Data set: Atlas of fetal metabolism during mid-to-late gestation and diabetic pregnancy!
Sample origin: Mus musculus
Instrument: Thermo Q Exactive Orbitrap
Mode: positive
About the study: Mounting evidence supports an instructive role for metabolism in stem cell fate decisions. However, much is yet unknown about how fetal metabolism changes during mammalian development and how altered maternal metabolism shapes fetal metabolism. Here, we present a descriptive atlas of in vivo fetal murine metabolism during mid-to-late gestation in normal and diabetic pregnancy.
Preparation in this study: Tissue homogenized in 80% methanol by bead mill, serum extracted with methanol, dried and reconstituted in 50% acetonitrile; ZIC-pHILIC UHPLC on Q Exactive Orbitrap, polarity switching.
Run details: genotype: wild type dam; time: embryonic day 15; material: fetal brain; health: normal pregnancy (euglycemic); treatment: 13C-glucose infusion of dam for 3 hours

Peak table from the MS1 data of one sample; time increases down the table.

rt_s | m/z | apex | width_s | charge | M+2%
1142 | 618.6900 | 7.8e3 | 18 | - | -
1142 | 599.7110 | 7.4e3 | 48 | - | -
1142 | 178.9359 | 7.3e3 | 27 | - | -
1142 | 619.6886 | 6.9e3 | 48 | - | -
1153 | 250.0368 | 6.6e3 | 42 | - | -
1153 | 561.7239 | 5.7e3 | 35 | - | -
1153 | 252.0548 | 5.4e3 | 28 | - | -
1153 | 235.0796 | 5.0e3 | 17 | - | -
1160 | 212.1343 | 9.6e3 | 24 | - | -
1167 | 212.1302 | 3.3e4 | 35 | - | -
1167 | 117.0659 | 5.6e3 | 219 | - | -
1167 | 147.1682 | 4.9e3 | 17 | - | -
1167 | 88.0582 | 4.1e3 | 24 | - | -
1167 | 484.7270 | 4.0e3 | 28 | - | -
1170 | 212.1761 | 4.8e4 | 59 | - | -
1170 | 336.8095 | 1.7e4 | 69 | - | -
1170 | 418.7549 | 1.0e4 | 38 | - | -
1170 | 118.1203 | 7.9e3 | 209 | - | -
1170 | 454.7234 | 7.5e3 | 31 | - | -
1170 | 198.0066 | 4.7e3 | 21 | - | -
1170 | 380.7824 | 4.3e3 | 17 | - | -
1173 | 256.8621 | 5.6e3 | 24 | - | -
1173 | 536.6675 | 5.3e3 | 17 | - | -
1177 | 234.8650 | 1.5e4 | 38 | - | -
1177 | 372.7771 | 8.2e3 | 42 | - | -
1177 | 402.7813 | 5.2e3 | 31 | - | -
1180 | 332.7879 | 1.1e4 | 38 | - | -
1180 | 332.8409 | 1.1e4 | 34 | - | -
1180 | 290.8312 | 1.0e4 | 38 | - | -
1180 | 387.9620 | 7.3e3 | 59 | - | -
1180 | 414.7877 | 4.6e3 | 24 | - | -
1180 | 376.8014 | 4.6e3 | 28 | - | -
1184 | 250.8427 | 2.3e4 | 41 | - | -
1184 | 320.8359 | 1.1e4 | 48 | - | -
1184 | 250.8962 | 1.1e4 | 38 | - | -
1184 | 212.8515 | 9.5e3 | 41 | - | -
1184 | 438.7493 | 8.2e3 | 34 | - | -
1184 | 236.8628 | 5.9e3 | 31 | - | -
1184 | 292.8295 | 5.9e3 | 24 | - | -
1184 | 101.0712 | 5.5e3 | 109 | - | -
1184 | 282.8801 | 5.3e3 | 20 | - | -
1184 | 277.1984 | 4.9e3 | 35 | - | -
1184 | 151.0863 | 4.6e3 | 48 | - | -
1187 | 238.8906 | 1.5e4 | 45 | - | -
1187 | 410.8184 | 1.3e4 | 24 | - | -
1187 | 356.8028 | 1.0e4 | 38 | - | -
1187 | 294.8851 | 6.6e3 | 24 | - | -
1187 | 520.6931 | 5.4e3 | 28 | - | -
1187 | 212.9114 | 4.7e3 | 20 | - | -
1191 | 218.8911 | 2.2e4 | 25 | - | -
1191 | 152.9199 | 2.0e4 | 86 | - | -
1191 | 316.8144 | 1.5e4 | 28 | - | -
1191 | 274.8577 | 1.4e4 | 35 | - | -
1191 | 174.8956 | 1.1e4 | 79 | - | -
1191 | 372.8625 | 9.7e3 | 31 | - | -
1191 | 428.8211 | 8.5e3 | 24 | - | -
1191 | 328.8734 | 7.9e3 | 21 | - | -
1191 | 244.8829 | 7.8e3 | 31 | - | -
1191 | 220.8893 | 7.8e3 | 21 | - | -
1191 | 200.9349 | 7.5e3 | 49 | - | -
1191 | 398.8140 | 5.1e3 | 14 | - | -
1191 | 154.9177 | 4.6e3 | 35 | - | -
1191 | 143.0700 | 4.6e3 | 21 | - | -
1191 | 468.2421 | 4.2e3 | 126 | - | -
1191 | 112.0758 | 4.1e3 | 98 | - | -
1191 | 276.8554 | 3.8e3 | 14 | - | -
1191 | 189.1226 | 3.8e3 | 24 | - | -
1194 | 142.0263 | 2.8e4 | 59 | - | -
1194 | 266.8650 | 2.6e4 | 24 | - | -
1194 | 211.9568 | 1.3e4 | 46 | - | -
1194 | 394.8451 | 1.3e4 | 24 | - | -
1194 | 328.8648 | 1.2e4 | 28 | - | -
1194 | 258.8836 | 1.1e4 | 24 | - | -
1194 | 196.8779 | 1.0e4 | 28 | - | -
1194 | 235.9564 | 9.6e3 | 46 | - | -
1194 | 316.8674 | 8.5e3 | 21 | - | -
1194 | 212.9406 | 8.0e3 | 42 | - | -
1194 | 371.9883 | 6.9e3 | 17 | - | -
1194 | 244.9247 | 6.6e3 | 24 | - | -
1194 | 422.7752 | 5.5e3 | 21 | - | -
1197 | 234.8693 | 2.2e4 | 28 | - | -
1197 | 156.9452 | 1.9e4 | 35 | - | -
1197 | 300.8406 | 1.0e4 | 24 | - | -
1197 | 234.9222 | 9.4e3 | 35 | - | -
1197 | 222.9168 | 9.3e3 | 35 | - | -
1197 | 228.0062 | 6.6e3 | 32 | - | -
1197 | 218.0419 | 6.4e3 | 32 | - | -
1197 | 406.8505 | 6.3e3 | 14 | - | -
1197 | 350.8471 | 5.8e3 | 18 | - | -
1197 | 278.9114 | 5.7e3 | 25 | - | -
1197 | 306.8576 | 5.5e3 | 18 | - | -
1197 | 322.9016 | 5.2e3 | 21 | - | -
1197 | 356.0144 | 5.1e3 | 18 | - | -
1197 | 412.8469 | 4.2e3 | 14 | - | -
1197 | 101.0600 | 3.9e3 | 53 | - | -
1201 | 144.9272 | 2.3e5 | 39 | - | -
1201 | 289.9333 | 1.8e4 | 39 | - | -
1201 | 136.9460 | 1.6e4 | 42 | - | -
1201 | 272.0322 | 1.6e4 | 39 | - | -
1201 | 312.8991 | 1.3e4 | 46 | - | -
1201 | 219.9290 | 1.2e4 | 42 | - | -
1201 | 158.9217 | 1.0e4 | 39 | - | -
1201 | 290.9171 | 9.9e3 | 35 | - | -
1201 | 367.9103 | 9.7e3 | 60 | - | -
1201 | 454.8120 | 9.3e3 | 32 | - | -
1201 | 212.0779 | 9.1e3 | 77 | - | -
1201 | 313.9330 | 5.2e3 | 35 | - | -
1201 | 228.9096 | 5.1e3 | 18 | - | -
1201 | 152.9234 | 4.3e3 | 25 | - | -
1205 | 209.0685 | 6.2e4 | 140 | 1 | 8
1205 | 184.9197 | 5.2e4 | 39 | - | -
1205 | 212.0139 | 4.4e4 | 15 | - | -
1205 | 212.1787 | 4.1e4 | 22 | - | -
1205 | 218.8952 | 2.3e4 | 53 | - | -
1205 | 202.9176 | 2.3e4 | 35 | - | -
1205 | 178.9027 | 2.1e4 | 46 | - | -
1205 | 250.8909 | 1.5e4 | 32 | - | -
1205 | 356.8889 | 1.3e4 | 42 | - | -
1205 | 390.8762 | 1.2e4 | 57 | - | -
1205 | 242.9097 | 1.0e4 | 35 | - | -
1205 | 378.8729 | 9.9e3 | 164 | - | -
1205 | 180.9038 | 8.6e3 | 39 | - | -
1205 | 312.8909 | 6.8e3 | 35 | - | -
1205 | 118.0523 | 6.5e3 | 102 | - | -
1205 | 391.9101 | 5.3e3 | 18 | - | -
1205 | 204.9152 | 4.4e3 | 25 | - | -
1205 | 91.0542 | 3.8e3 | 18 | - | -
1208 | 212.1176 | 1.3e4 | 42 | - | -
1208 | 434.8665 | 1.2e4 | 46 | - | -
1208 | 438.8382 | 1.1e4 | 153 | - | -
1208 | 212.0676 | 7.5e3 | 35 | - | -
1208 | 394.8735 | 5.2e3 | 32 | - | -
1208 | 308.8818 | 5.1e3 | 42 | - | -
1208 | 201.1232 | 4.8e3 | 184 | - | -
1212 | 284.8664 | 8.9e3 | 42 | - | -
1212 | 169.0857 | 4.0e3 | 29 | - | -
1212 | 100.0396 | 3.3e3 | 28 | - | -
1216 | 185.1535 | 4.3e3 | 42 | - | -
1216 | 150.0264 | 3.6e3 | 21 | - | -
1219 | 212.0617 | 5.1e4 | 53 | - | -
1219 | 212.1211 | 8.1e3 | 21 | - | -
1219 | 171.0889 | 4.4e3 | 32 | - | -
1219 | 161.0498 | 4.4e3 | 78 | - | -
1219 | 134.0446 | 4.0e3 | 122 | - | -
1219 | 187.1073 | 4.0e3 | 78 | - | -
1219 | 331.0010 | 3.7e3 | 25 | - | -
1223 | 212.1748 | 5.1e4 | 25 | - | -
1223 | 271.2259 | 4.1e3 | 95 | - | -
1223 | 103.0868 | 3.9e3 | 95 | - | -
1223 | 116.1071 | 3.8e3 | 56 | - | -
1226 | 212.1296 | 4.7e4 | 57 | - | -
1226 | 184.9610 | 6.7e3 | 153 | - | -
1226 | 306.9275 | 6.2e3 | 153 | - | -
1230 | 168.9457 | 4.3e4 | 173 | - | -
1230 | 218.9481 | 1.7e4 | 163 | - | -
1230 | 206.9433 | 7.7e3 | 157 | - | -
1230 | 292.9072 | 4.2e3 | 85 | - | -
1230 | 180.1015 | 3.8e3 | 74 | - | -
1230 | 164.1279 | 3.7e3 | 78 | - | -
1230 | 259.9622 | 3.6e3 | 21 | - | -
1233 | 142.9478 | 2.1e4 | 170 | - | -
1233 | 196.9665 | 1.2e4 | 163 | - | -
1233 | 422.8629 | 9.4e3 | 170 | - | -
1233 | 144.0427 | 7.1e3 | 205 | - | -
1233 | 296.9170 | 5.7e3 | 85 | - | -
1233 | 223.9795 | 5.0e3 | 139 | - | -
1233 | 171.1723 | 5.0e3 | 43 | - | -
1233 | 172.1692 | 4.0e3 | 32 | - | -
1233 | 239.0134 | 3.8e3 | 39 | - | -
1237 | 418.8920 | 2.5e4 | 176 | - | -
1237 | 140.9712 | 2.1e4 | 164 | - | -
1237 | 234.9173 | 1.0e4 | 163 | - | -
1237 | 228.9502 | 9.5e3 | 160 | - | -
1237 | 118.1003 | 5.4e3 | 78 | - | -
1237 | 274.9354 | 5.3e3 | 88 | - | -
1237 | 375.9014 | 4.4e3 | 132 | - | -
1237 | 250.9326 | 4.3e3 | 81 | - | -
1237 | 154.0860 | 3.4e3 | 25 | - | -
1240 | 164.9297 | 1.2e4 | 163 | - | -
1240 | 212.0512 | 1.2e4 | 74 | - | -
1240 | 406.8863 | 7.9e3 | 160 | - | -
1240 | 262.9373 | 7.0e3 | 157 | - | -
1240 | 124.0411 | 6.0e3 | 77 | - | -
1240 | 380.8974 | 4.3e3 | 39 | - | -
1247 | 288.1949 | 4.9e3 | 136 | - | -
1247 | 174.1487 | 4.5e3 | 28 | - | -
1247 | 440.8739 | 4.1e3 | 63 | - | -
1247 | 217.0814 | 3.9e3 | 28 | - | -
1247 | 104.0426 | 3.7e3 | 25 | - | -
1251 | 258.1557 | 4.8e3 | 160 | - | -
1254 | 212.0652 | 1.0e4 | 42 | - | -
1254 | 382.1992 | 4.6e3 | 125 | - | -
1254 | 171.0879 | 4.5e3 | 25 | - | -
1254 | 82.0142 | 4.1e3 | 35 | - | -
1254 | 268.1898 | 3.6e3 | 64 | - | -
1258 | 212.1266 | 4.6e4 | 39 | - | -
1258 | 212.1368 | 1.7e4 | 180 | - | -
1258 | 162.0702 | 1.4e4 | 242 | - | -
1258 | 171.1202 | 4.2e3 | 35 | - | -
1258 | 423.1817 | 4.2e3 | 32 | - | -
1258 | 118.0907 | 3.8e3 | 21 | - | -
1262 | 538.8380 | 8.1e3 | 146 | - | -
1262 | 124.0411 | 7.3e3 | 117 | - | -
1262 | 282.9243 | 6.4e3 | 150 | - | -
1262 | 198.9614 | 4.6e3 | 142 | - | -
1262 | 100.0396 | 3.9e3 | 25 | - | -
1265 | 274.9431 | 2.0e4 | 163 | - | -
1265 | 212.0697 | 8.4e3 | 108 | - | -
1265 | 143.0482 | 5.7e3 | 167 | - | -
1265 | 445.1634 | 4.9e3 | 94 | - | -
1268 | 145.0186 | 2.5e4 | 390 | - | -
1268 | 274.9586 | 8.4e3 | 156 | - | -
1268 | 138.0703 | 7.2e3 | 188 | - | -
1268 | 140.9588 | 3.5e3 | 35 | - | -
1272 | 296.9252 | 2.5e4 | 163 | - | -
1272 | 340.9148 | 1.9e4 | 163 | - | -
1272 | 102.0132 | 7.8e3 | 219 | - | -
1272 | 458.8846 | 5.5e3 | 149 | - | -
1272 | 270.1803 | 4.6e3 | 122 | - | -
1272 | 432.8862 | 4.3e3 | 28 | - | -
1272 | 189.1226 | 4.2e3 | 101 | - | -
1275 | 300.9222 | 1.3e4 | 160 | - | -
1275 | 334.9601 | 3.5e3 | 35 | - | -
1279 | 199.9956 | 1.2e4 | 156 | - | -
1279 | 212.0543 | 1.2e4 | 28 | - | -
1279 | 180.9637 | 4.7e3 | 146 | - | -
1279 | 251.9928 | 4.5e3 | 114 | - | -
1279 | 151.0863 | 4.0e3 | 81 | - | -
1279 | 239.9315 | 3.9e3 | 70 | - | -
1279 | 200.2007 | 3.6e3 | 55 | - | -
1282 | 273.9593 | 6.3e4 | 166 | - | -
1282 | 212.1789 | 4.8e4 | 21 | - | -
1282 | 362.8967 | 1.0e4 | 156 | - | -
1282 | 222.9458 | 8.7e3 | 160 | - | -
1282 | 450.0093 | 6.4e3 | 153 | - | -
1282 | 218.9838 | 5.5e3 | 149 | - | -
1282 | 275.9560 | 5.2e3 | 149 | - | -
1282 | 216.1227 | 5.2e3 | 95 | - | -
1282 | 355.9454 | 4.0e3 | 75 | - | -
1286 | 359.9209 | 7.8e3 | 153 | - | -
1286 | 280.9830 | 5.7e3 | 142 | - | -
1286 | 223.9538 | 4.4e3 | 122 | - | -
1290 | 212.0117 | 5.4e4 | 116 | - | -
1290 | 260.9969 | 6.7e3 | 160 | - | -
1290 | 217.9493 | 6.6e3 | 146 | - | -
1290 | 186.0450 | 5.0e3 | 188 | - | -
1290 | 179.0101 | 5.0e3 | 94 | - | -
1290 | 226.0969 | 4.1e3 | 87 | - | -
1290 | 175.1074 | 4.0e3 | 52 | - | -
1290 | 260.9115 | 3.7e3 | 66 | - | -
1293 | 212.0512 | 1.4e4 | 92 | - | -
1293 | 174.0130 | 6.9e3 | 146 | - | -
1293 | 142.0515 | 4.0e3 | 59 | - | -
1293 | 76.0398 | 3.9e3 | 31 | - | -
1293 | 200.9504 | 3.6e3 | 21 | - | -
1296 | 212.1296 | 4.5e4 | 28 | - | -
1296 | 219.9823 | 3.4e4 | 160 | - | -
1296 | 297.9592 | 3.1e4 | 176 | - | -
1296 | 120.0236 | 1.8e4 | 212 | - | -
1296 | 256.9826 | 7.0e3 | 166 | - | -
1296 | 223.0500 | 5.8e3 | 205 | - | -
1296 | 104.0989 | 4.6e3 | 66 | - | -
1296 | 262.1237 | 4.1e3 | 62 | - | -
1296 | 271.0896 | 3.6e3 | 35 | - | -
1300 | 212.1173 | 7.3e3 | 17 | - | -
1300 | 340.0403 | 4.8e3 | 95 | - | -
1300 | 286.2004 | 3.6e3 | 24 | - | -
1303 | 212.0741 | 1.2e4 | 137 | - | -
1303 | 240.9179 | 3.9e3 | 27 | - | -
1303 | 101.0712 | 3.8e3 | 55 | - | -
1307 | 240.0475 | 7.2e3 | 167 | - | -
1307 | 300.2009 | 4.6e3 | 68 | - | -
1310 | 119.0396 | 1.3e5 | 222 | - | -
1310 | 166.0641 | 1.4e4 | 194 | - | -
1310 | 216.0475 | 1.4e4 | 163 | - | -
1310 | 384.9042 | 8.1e3 | 156 | - | -
1310 | 180.0025 | 7.7e3 | 153 | - | -
1310 | 471.8821 | 4.9e3 | 114 | - | -
1310 | 462.8816 | 4.5e3 | 142 | - | -
1310 | 299.9556 | 4.3e3 | 122 | - | -
1313 | 212.1268 | 5.6e4 | 27 | - | -
1313 | 346.9809 | 3.8e4 | 172 | 1 | 9
1313 | 374.9022 | 2.7e4 | 173 | - | -
1313 | 142.0053 | 2.2e4 | 167 | - | -
1313 | 139.0291 | 1.3e4 | 188 | - | -
1313 | 95.0399 | 1.3e4 | 181 | - | -
1313 | 277.9567 | 1.3e4 | 173 | - | -
1313 | 203.9933 | 6.9e3 | 135 | - | -
1313 | 437.8970 | 6.7e3 | 149 | - | -
1313 | 140.0209 | 6.3e3 | 167 | - | -
1313 | 118.1000 | 5.1e3 | 38 | - | -
1313 | 217.0063 | 4.9e3 | 135 | - | -
1313 | 260.9425 | 4.6e3 | 118 | - | -
1313 | 278.9272 | 4.5e3 | 122 | - | -
1313 | 99.0556 | 3.9e3 | 27 | - | -
1313 | 104.0588 | 3.6e3 | 17 | - | -
1313 | 292.9073 | 3.6e3 | 14 | - | -
1317 | 274.9932 | 3.2e4 | 177 | - | -
1317 | 251.9774 | 2.5e4 | 177 | - | -
1317 | 352.9366 | 6.5e3 | 153 | - | -
1317 | 275.9773 | 5.7e3 | 153 | - | -
1317 | 96.0239 | 5.2e3 | 76 | - | -
1317 | 196.1174 | 4.7e3 | 208 | - | -
1317 | 112.0507 | 4.6e3 | 184 | - | -
1317 | 122.9698 | 4.0e3 | 87 | - | -
1317 | 164.1279 | 4.0e3 | 72 | - | -
1317 | 123.0071 | 3.9e3 | 77 | - | -
1317 | 585.9887 | 3.9e3 | 34 | - | -
1320 | 171.1719 | 6.2e3 | 107 | - | -
1320 | 118.0056 | 5.5e3 | 153 | - | -
1324 | 195.9825 | 3.4e4 | 163 | - | -
1324 | 212.0642 | 3.0e4 | 14 | - | -
1324 | 178.9683 | 1.2e4 | 157 | - | -
1324 | 215.9730 | 1.2e4 | 149 | - | -
1324 | 294.0244 | 9.1e3 | 166 | - | -
1324 | 203.0060 | 6.3e3 | 153 | - | -
1324 | 360.9011 | 5.1e3 | 139 | - | -
1324 | 316.9902 | 5.0e3 | 142 | - | -
1324 | 88.0582 | 4.9e3 | 156 | - | -
1324 | 253.1468 | 3.7e3 | 90 | - | -
1327 | 351.9363 | 4.4e4 | 173 | - | -
1327 | 198.0006 | 3.4e4 | 187 | - | -
1327 | 195.9768 | 1.7e4 | 152 | - | -
1327 | 165.0672 | 1.1e4 | 191 | - | -
1327 | 403.9366 | 7.0e3 | 139 | - | -
1327 | 337.9395 | 6.2e3 | 149 | - | -
1327 | 191.0272 | 5.5e3 | 107 | - | -
1327 | 199.0139 | 5.2e3 | 146 | - | -
1327 | 103.0869 | 3.3e3 | 27 | - | -
1330 | 197.0165 | 8.3e4 | 180 | - | -
1330 | 135.0665 | 4.1e4 | 225 | - | -
1330 | 212.0775 | 1.5e4 | 108 | - | -
1330 | 311.9440 | 1.0e4 | 166 | - | -
1330 | 375.9242 | 5.9e3 | 146 | - | -
1334 | 282.9722 | 1.0e4 | 146 | - | -
1334 | 199.9796 | 9.6e3 | 160 | - | -
1334 | 247.9822 | 9.4e3 | 156 | - | -
1334 | 352.9704 | 7.0e3 | 153 | - | -
1334 | 419.9140 | 6.7e3 | 146 | - | -
1334 | 437.9236 | 5.7e3 | 149 | - | -
1334 | 127.0753 | 5.3e3 | 184 | - | -
1334 | 143.0700 | 4.5e3 | 139 | - | -
1334 | 226.1070 | 4.2e3 | 44 | - | -
1334 | 379.8985 | 4.2e3 | 121 | - | -
1337 | 182.0233 | 6.6e4 | 219 | - | -
1337 | 212.0603 | 5.8e4 | 93 | - | -
1337 | 250.9935 | 4.2e4 | 166 | - | -
1337 | 141.0506 | 3.8e4 | 205 | - | -
1337 | 173.0166 | 3.2e4 | 163 | - | -
1337 | 121.0188 | 3.0e4 | 222 | - | -
1337 | 174.0006 | 2.9e4 | 163 | - | -
1337 | 163.0291 | 2.4e4 | 222 | - | -
1337 | 373.9440 | 1.5e4 | 180 | - | -
1337 | 162.0450 | 1.3e4 | 219 | - | -
1337 | 156.0024 | 1.2e4 | 157 | - | -
1337 | 155.9899 | 7.4e3 | 164 | - | -
1337 | 164.0914 | 6.4e3 | 219 | - | -
1337 | 164.0244 | 6.2e3 | 171 | - | -
1337 | 171.0885 | 6.0e3 | 27 | - | -
1337 | 180.0862 | 5.8e3 | 167 | - | -
1337 | 198.0163 | 4.4e3 | 157 | - | -
1337 | 174.1486 | 4.4e3 | 62 | - | -
1341 | 233.9671 | 1.8e4 | 166 | - | -
1341 | 125.0378 | 8.3e3 | 219 | - | -
1341 | 257.9667 | 7.3e3 | 160 | - | -
1341 | 219.9708 | 5.9e3 | 142 | - | -
1341 | 118.0501 | 5.2e3 | 181 | - | -
1341 | 415.9146 | 4.5e3 | 114 | - | -
1341 | 440.8741 | 4.4e3 | 21 | - | -
1344 | 269.0038 | 1.8e4 | 166 | - | -
1344 | 143.0301 | 5.9e3 | 188 | - | -
1344 | 335.9060 | 4.7e3 | 132 | - | -
1344 | 183.0975 | 4.5e3 | 142 | - | -
1344 | 445.0540 | 4.2e3 | 76 | - | -
1344 | 154.0859 | 4.0e3 | 83 | - | -
1348 | 212.0633 | 5.1e4 | 27 | - | -
1348 | 197.0084 | 8.2e3 | 149 | - | -
1348 | 212.0477 | 7.7e3 | 24 | - | -
1348 | 240.9974 | 4.7e3 | 34 | - | -
1348 | 125.0193 | 3.9e3 | 75 | - | -
1348 | 172.1095 | 3.9e3 | 34 | - | -
1348 | 259.9623 | 3.8e3 | 96 | - | -
1348 | 206.1386 | 3.5e3 | 41 | - | -
1351 | 166.0459 | 6.7e4 | 222 | - | -
1351 | 97.9916 | 3.8e4 | 184 | - | -
1351 | 180.0441 | 2.6e4 | 201 | - | -
1351 | 140.9969 | 1.7e4 | 219 | - | -
1351 | 157.0282 | 1.2e4 | 170 | - | -
1351 | 168.0434 | 9.5e3 | 222 | - | -
1351 | 145.0969 | 5.5e3 | 212 | - | -
1351 | 245.0193 | 4.8e3 | 135 | - | -
1351 | 171.1202 | 4.5e3 | 24 | - | -
1351 | 100.0246 | 4.2e3 | 61 | - | -
1351 | 116.1071 | 3.8e3 | 75 | - | -
1354 | 139.0176 | 1.3e5 | 194 | - | -
1354 | 164.0665 | 9.4e4 | 212 | 1 | -
1354 | 137.9836 | 4.3e4 | 166 | - | -
1354 | 96.9576 | 1.5e4 | 156 | - | -
1354 | 182.0286 | 5.3e3 | 156 | - | -
1354 | 118.1004 | 5.0e3 | 21 | - | -
